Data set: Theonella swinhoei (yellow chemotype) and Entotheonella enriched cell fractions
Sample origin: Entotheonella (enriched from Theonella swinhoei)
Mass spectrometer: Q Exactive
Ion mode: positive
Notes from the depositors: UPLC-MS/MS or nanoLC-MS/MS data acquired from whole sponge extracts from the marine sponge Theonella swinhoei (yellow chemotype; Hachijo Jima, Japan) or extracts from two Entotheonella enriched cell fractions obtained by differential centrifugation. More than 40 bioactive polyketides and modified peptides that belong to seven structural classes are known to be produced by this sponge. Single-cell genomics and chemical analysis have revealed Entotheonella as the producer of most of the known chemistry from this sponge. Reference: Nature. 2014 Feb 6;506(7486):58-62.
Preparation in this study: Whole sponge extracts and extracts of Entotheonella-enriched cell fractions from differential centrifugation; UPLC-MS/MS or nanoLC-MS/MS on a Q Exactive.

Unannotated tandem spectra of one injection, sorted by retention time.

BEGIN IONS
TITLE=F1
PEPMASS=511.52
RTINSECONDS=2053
117.0913 3
184.0734 48
185.0771 3
228.2321 4
255.2319 44
256.2360 10
256.2631 100
257.2665 19
492.3445 2
END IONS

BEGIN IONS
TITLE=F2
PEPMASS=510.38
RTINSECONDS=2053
115.0756 3
117.0913 5
133.0860 4
184.0734 67
185.0769 4
228.2322 7
255.2318 82
256.2350 17
256.2628 100
257.2663 14
END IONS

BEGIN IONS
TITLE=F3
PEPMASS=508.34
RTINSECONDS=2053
115.0756 4
117.0913 6
125.0001 3
133.0859 2
184.0734 100
228.2322 15
255.2317 58
256.2632 13
327.2889 3
492.3441 5
END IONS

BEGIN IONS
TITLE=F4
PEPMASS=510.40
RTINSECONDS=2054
115.0756 3
117.0914 6
133.0859 2
184.0734 56
185.0771 3
228.2321 6
255.2318 65
256.2354 11
256.2630 100
257.2664 16
END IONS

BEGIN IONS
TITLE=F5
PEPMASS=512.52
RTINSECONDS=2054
117.0910 2
133.0862 2
184.0734 29
185.0776 3
255.2316 35
256.2360 8
256.2630 100
257.2664 20
END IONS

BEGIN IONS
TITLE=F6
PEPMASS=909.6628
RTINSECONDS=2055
157.1223 61
159.1376 18
175.1331 100
176.1360 7
233.1747 28
354.2074 8
371.1775 28
372.1760 26
373.1779 11
429.2311 10
END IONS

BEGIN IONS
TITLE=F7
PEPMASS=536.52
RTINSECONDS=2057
121.1015 2
135.1171 4
149.1325 3
163.1482 2
247.2419 7
255.2316 3
256.2634 100
257.2666 14
265.2527 5
282.2790 11
END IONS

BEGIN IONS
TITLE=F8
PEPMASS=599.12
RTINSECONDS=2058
157.1223 7
175.1330 16
233.1747 7
255.2317 36
256.2352 8
256.2636 19
282.2787 11
318.2402 52
319.2443 10
320.2557 100
END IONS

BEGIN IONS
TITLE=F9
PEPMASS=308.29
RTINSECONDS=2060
71.0863 6
149.0233 100
150.0266 10
177.0546 15
178.0580 2
END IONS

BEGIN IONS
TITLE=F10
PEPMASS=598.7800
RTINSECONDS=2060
157.1222 11
175.1330 22
233.1748 11
255.2318 45
256.2347 13
256.2633 19
282.2792 13
318.2401 100
319.2433 17
320.2557 47
END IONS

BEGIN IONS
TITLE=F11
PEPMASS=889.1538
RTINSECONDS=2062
133.0861 30
157.1222 58
171.1379 39
175.1331 100
199.1694 44
233.1745 39
283.2627 89
304.2610 72
329.1729 32
353.2664 39
END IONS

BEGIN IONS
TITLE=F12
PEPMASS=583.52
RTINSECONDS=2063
157.0861 6
227.1998 4
255.2317 3
282.2789 4
283.2620 17
284.2661 4
302.2451 14
303.2469 2
304.2608 100
END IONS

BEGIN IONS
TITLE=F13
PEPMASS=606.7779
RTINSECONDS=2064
149.0232 11
157.1224 45
174.9922 42
175.1329 100
199.1689 9
233.1741 17
283.2632 31
304.2621 9
309.2768 14
325.2319 15
END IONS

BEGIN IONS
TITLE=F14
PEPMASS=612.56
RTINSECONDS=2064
149.1325 17
157.1224 39
175.1330 100
233.1750 32
247.2418 36
255.2315 51
265.2522 22
282.2791 59
313.2735 34
329.1713 25
END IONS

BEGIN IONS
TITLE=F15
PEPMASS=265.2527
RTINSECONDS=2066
67.0550 45
69.0707 68
81.0705 79
83.0862 68
95.0861 100
97.1018 61
109.1016 58
121.1015 35
135.1169 42
164.9846 38
END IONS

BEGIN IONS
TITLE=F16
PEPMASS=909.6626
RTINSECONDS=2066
133.0858 15
157.1224 59
159.1378 17
175.1329 100
176.1366 15
233.1752 28
353.2110 15
354.2095 20
371.1774 32
372.1756 27
END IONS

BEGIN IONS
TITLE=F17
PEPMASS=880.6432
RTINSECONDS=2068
125.0003 36
133.0861 35
157.1222 55
175.1330 100
233.1739 27
320.2560 61
354.2075 52
371.1736 15
372.1766 27
599.4484 39
END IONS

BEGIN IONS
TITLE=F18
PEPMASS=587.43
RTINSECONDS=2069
149.0233 43
157.0861 6
175.1334 4
177.0543 10
256.2631 21
257.2672 2
304.2608 100
305.2642 29
306.2664 4
END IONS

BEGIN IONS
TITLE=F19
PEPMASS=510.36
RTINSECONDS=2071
117.0913 7
125.0001 5
129.0547 5
184.0734 100
185.0770 6
228.2321 11
255.2319 17
256.2373 4
256.2632 81
257.2666 12
END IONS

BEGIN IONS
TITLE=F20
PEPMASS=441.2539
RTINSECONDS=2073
89.0603 5
95.0861 5
283.2630 5
301.2525 5
340.3208 6
352.1898 12
353.2025 4
354.2088 100
355.2117 26
382.2036 6
END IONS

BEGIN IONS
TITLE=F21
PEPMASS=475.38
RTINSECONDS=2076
133.0861 7
144.1020 11
194.1149 4
236.1491 100
237.1525 13
356.1876 4
456.3684 42
457.3712 14
458.3734 3
475.3822 25
END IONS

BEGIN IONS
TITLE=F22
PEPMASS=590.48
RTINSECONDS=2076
149.0234 91
150.0268 12
175.1331 10
177.0547 21
308.2943 7
308.7403 12
309.2039 100
309.2400 12
309.2762 39
310.2069 18
END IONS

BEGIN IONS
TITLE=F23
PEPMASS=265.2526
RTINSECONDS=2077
57.0708 36
67.0550 41
69.0707 83
81.0705 82
83.0862 86
95.0861 100
97.1017 79
109.1017 57
121.1015 43
135.1169 48
END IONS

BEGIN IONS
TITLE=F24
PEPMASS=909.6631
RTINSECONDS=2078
157.1225 60
175.1331 100
233.1750 22
353.2122 31
354.2095 51
371.1781 31
372.1765 35
373.1769 29
374.1730 22
627.5200 25
END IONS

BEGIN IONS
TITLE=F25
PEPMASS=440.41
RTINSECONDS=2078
157.0836 9
283.2628 10
301.2526 6
340.3209 25
341.3243 6
354.2087 100
355.2117 23
382.2036 27
383.2061 6
440.4102 12
END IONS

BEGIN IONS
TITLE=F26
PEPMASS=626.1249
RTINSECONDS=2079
157.1222 38
175.1329 100
227.2001 26
233.1750 8
282.2781 23
283.2628 65
284.2650 8
320.2553 9
325.2343 14
464.5189 7
END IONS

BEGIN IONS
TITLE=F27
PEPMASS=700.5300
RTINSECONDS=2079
149.0234 32
157.1224 44
175.1329 100
227.2005 86
233.1748 31
313.1186 29
320.2559 80
354.2083 51
369.1819 67
627.2851 41
END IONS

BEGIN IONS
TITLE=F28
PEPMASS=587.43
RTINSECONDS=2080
149.0235 17
157.0861 2
177.0548 5
256.2630 7
304.2607 100
305.2639 26
306.2668 2
END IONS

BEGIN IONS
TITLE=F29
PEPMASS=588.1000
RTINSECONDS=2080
149.0234 36
150.0270 4
175.1332 5
177.0544 9
256.2636 10
304.2607 100
305.2649 43
306.2673 5
308.7405 4
309.2036 15
END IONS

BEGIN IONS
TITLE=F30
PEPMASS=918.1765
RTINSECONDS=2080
304.2608 19
337.0232 23
354.2087 21
393.0861 27
469.1172 16
525.1802 82
526.1838 22
564.4078 18
581.2428 100
582.2460 32
END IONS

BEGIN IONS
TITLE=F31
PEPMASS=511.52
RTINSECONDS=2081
129.0548 2
184.0734 31
185.0769 3
228.2321 11
229.2355 2
255.2318 11
256.2633 100
257.2665 19
END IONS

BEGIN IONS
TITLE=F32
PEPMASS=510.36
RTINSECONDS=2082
117.0913 2
184.0733 41
185.0770 2
228.2320 11
229.2353 2
255.2315 12
256.2395 3
256.2631 100
257.2663 14
END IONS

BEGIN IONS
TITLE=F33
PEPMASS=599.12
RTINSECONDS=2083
175.1331 5
247.2420 6
255.2316 11
256.2635 7
265.2521 5
282.2791 12
318.2400 22
319.2433 5
320.2556 100
354.2090 4
END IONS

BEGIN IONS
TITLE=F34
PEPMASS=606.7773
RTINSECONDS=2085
149.0232 25
157.1223 17
174.9922 48
175.1335 29
177.0546 13
250.9994 10
283.2628 11
304.2602 20
309.2786 100
325.2359 59
END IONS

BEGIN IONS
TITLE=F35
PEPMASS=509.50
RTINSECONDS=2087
117.0914 4
125.0001 3
184.0734 73
185.0770 4
228.2321 17
229.2354 2
254.2480 3
255.2316 13
256.2632 100
257.2667 4
END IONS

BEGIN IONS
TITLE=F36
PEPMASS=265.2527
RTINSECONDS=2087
67.0550 46
69.0707 79
81.0706 79
83.0862 70
95.0861 100
97.1018 59
109.1017 59
121.1015 38
135.1171 39
164.9847 28
END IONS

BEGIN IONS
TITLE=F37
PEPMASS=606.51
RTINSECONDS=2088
149.0233 54
157.1225 17
174.9922 44
175.1329 36
177.0547 20
233.1738 11
250.9995 11
304.2600 11
309.2785 100
325.2336 36
END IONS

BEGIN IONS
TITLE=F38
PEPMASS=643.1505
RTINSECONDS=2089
157.1224 52
175.1330 100
233.1744 38
247.2421 32
251.0462 48
255.2317 58
282.2795 49
361.1838 37
362.1388 31
505.3317 34
END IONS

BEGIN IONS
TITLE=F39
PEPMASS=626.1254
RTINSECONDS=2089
157.1224 49
159.1382 8
175.1329 90
227.2003 41
233.1741 16
265.2512 8
282.2794 16
283.2631 100
284.2655 11
320.2560 12
END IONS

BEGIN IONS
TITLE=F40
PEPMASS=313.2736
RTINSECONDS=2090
57.0707 97
67.0549 36
69.0707 49
71.0863 100
81.0705 76
83.0862 50
85.1018 52
95.0861 87
97.1018 43
109.1015 56
END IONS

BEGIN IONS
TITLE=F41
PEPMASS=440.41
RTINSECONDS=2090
157.0836 7
283.2629 15
300.2896 7
340.3207 41
341.3242 11
354.2087 100
355.2117 22
382.2036 27
383.2067 6
440.4098 18
END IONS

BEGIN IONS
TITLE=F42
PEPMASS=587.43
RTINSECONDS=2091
149.0234 17
177.0544 6
256.2634 6
304.2608 100
305.2644 26
306.2665 3
END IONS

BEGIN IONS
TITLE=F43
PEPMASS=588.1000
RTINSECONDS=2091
149.0234 28
175.1333 5
177.0549 6
256.2635 18
257.2664 4
304.2610 100
305.2648 42
306.2691 5
308.7391 5
309.2030 17
END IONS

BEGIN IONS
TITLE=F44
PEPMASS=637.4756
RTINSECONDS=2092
157.1223 27
175.1328 53
233.1748 26
320.2556 100
321.2585 17
357.2031 57
505.3363 16
525.1793 22
581.2413 20
621.4162 19
END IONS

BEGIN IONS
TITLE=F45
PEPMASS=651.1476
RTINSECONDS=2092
157.1224 27
175.1330 60
283.2624 33
309.2786 82
320.2560 100
335.1901 69
354.2083 25
369.2980 46
371.2193 25
372.1747 27
END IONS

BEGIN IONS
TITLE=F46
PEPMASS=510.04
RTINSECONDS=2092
115.0757 3
117.0913 5
124.9999 4
184.0734 77
185.0771 4
228.2321 13
255.2316 10
256.2632 100
257.2666 9
492.3444 3
END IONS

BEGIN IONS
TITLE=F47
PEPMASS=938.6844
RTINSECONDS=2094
157.1224 36
175.1332 51
195.0841 22
354.2097 21
373.1770 20
374.1739 35
429.2331 100
430.2366 35
659.2875 85
660.2917 19
END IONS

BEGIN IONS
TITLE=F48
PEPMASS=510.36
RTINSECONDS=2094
115.0758 3
117.0913 5
125.0001 3
129.0548 4
184.0734 61
185.0769 4
228.2321 12
255.2316 10
256.2632 100
257.2666 15
END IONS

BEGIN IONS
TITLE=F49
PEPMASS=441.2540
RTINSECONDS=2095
57.0708 6
81.0705 5
95.0860 6
283.2630 13
340.3210 15
341.3247 5
352.1901 10
354.2088 100
355.2119 23
382.2033 5
END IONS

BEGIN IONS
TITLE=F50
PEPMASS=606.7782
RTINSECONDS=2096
149.0234 50
157.1223 20
174.9922 60
175.1330 44
283.2621 29
309.2784 100
310.2819 16
320.2560 16
325.2331 17
325.2714 14
END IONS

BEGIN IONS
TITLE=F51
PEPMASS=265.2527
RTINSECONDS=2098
67.0550 48
69.0706 68
81.0705 94
83.0862 75
95.0860 100
97.1017 70
109.1015 60
121.1015 44
123.1168 33
135.1167 44
END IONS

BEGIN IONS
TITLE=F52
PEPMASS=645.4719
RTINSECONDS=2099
157.1223 50
175.1331 100
233.1740 30
320.2571 21
365.2646 40
389.2501 11
447.2905 10
505.3352 11
563.3768 26
621.4162 31
END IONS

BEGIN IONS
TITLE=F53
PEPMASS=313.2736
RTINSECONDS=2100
57.0707 100
67.0550 41
69.0706 58
71.0863 85
81.0705 81
83.0860 51
85.1017 54
95.0860 89
97.1017 42
109.1015 57
END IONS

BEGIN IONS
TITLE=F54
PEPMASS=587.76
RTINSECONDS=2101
149.0234 35
157.0860 3
175.1333 3
177.0549 10
256.2633 13
259.2413 2
304.2607 100
305.2646 29
306.2677 2
308.7399 2
END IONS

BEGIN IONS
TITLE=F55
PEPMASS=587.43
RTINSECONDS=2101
149.0233 28
175.1327 2
177.0546 7
256.2634 12
259.2414 2
304.2609 100
305.2649 27
END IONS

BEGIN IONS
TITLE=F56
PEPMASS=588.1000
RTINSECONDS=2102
149.0234 42
175.1332 6
177.0548 12
256.2635 16
257.2673 4
304.2611 100
305.2651 43
306.2683 7
308.7407 7
309.2043 14
END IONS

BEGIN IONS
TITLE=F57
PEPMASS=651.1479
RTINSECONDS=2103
157.1225 39
175.1329 100
233.1749 35
283.2619 18
309.2786 46
320.2562 37
335.1907 24
354.2078 14
369.2970 19
371.2197 20
END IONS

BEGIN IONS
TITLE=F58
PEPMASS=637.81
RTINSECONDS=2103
157.1225 18
175.1331 44
233.1745 25
320.2559 100
321.2596 17
337.0231 25
357.2032 77
393.0853 19
525.1801 46
581.2433 36
END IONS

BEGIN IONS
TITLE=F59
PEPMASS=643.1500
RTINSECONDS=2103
157.1220 40
175.1331 100
233.1747 48
247.2421 23
251.0463 13
282.2783 37
361.1826 26
447.2963 16
505.3358 24
563.3734 19
END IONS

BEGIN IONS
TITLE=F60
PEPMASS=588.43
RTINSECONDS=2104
149.0233 100
150.0268 9
157.1221 8
175.1334 16
177.0546 24
256.2634 33
304.2608 80
305.2646 76
306.2677 10
309.2037 44
END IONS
